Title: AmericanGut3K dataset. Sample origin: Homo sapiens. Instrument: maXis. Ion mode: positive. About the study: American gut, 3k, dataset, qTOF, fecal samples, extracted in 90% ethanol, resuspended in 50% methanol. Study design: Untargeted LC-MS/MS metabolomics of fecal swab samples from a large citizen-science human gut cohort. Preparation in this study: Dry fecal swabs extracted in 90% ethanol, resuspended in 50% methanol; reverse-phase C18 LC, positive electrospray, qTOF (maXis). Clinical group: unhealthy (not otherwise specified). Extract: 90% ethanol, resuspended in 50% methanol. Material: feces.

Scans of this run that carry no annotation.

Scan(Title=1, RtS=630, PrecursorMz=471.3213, peak_list={89.0594: 55, 133.1014: 52, 177.0085: 47, 405.2178: 44, 425.2811: 60, 428.2695: 44, 444.2960: 93, 453.3540: 63, 468.4579: 47, 469.3196: 60, 469.4481: 115, 469.5068: 44, 471.3253: 1000})

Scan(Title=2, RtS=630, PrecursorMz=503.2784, peak_list={121.0266: 45, 227.2099: 84, 241.1083: 50, 287.0945: 93, 311.2979: 95, 341.1894: 59, 401.2375: 39, 427.3678: 57, 437.2327: 68, 457.2933: 84, 458.2742: 93, 459.2856: 57, 464.4261: 48, 497.4094: 45, 500.3872: 100, 500.5177: 63, 501.3765: 161, 503.2822: 1000})

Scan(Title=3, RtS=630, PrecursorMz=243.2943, peak_list={85.1008: 1000, 148.0871: 164, 186.2144: 114, 243.2931: 826})

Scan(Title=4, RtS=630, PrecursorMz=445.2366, peak_list={193.0871: 60, 228.2026: 43, 332.0906: 46, 341.1935: 55, 353.1896: 50, 359.0206: 65, 399.2300: 96, 428.3461: 48, 443.2036: 46, 443.2907: 207, 443.3391: 111, 445.2389: 1000})
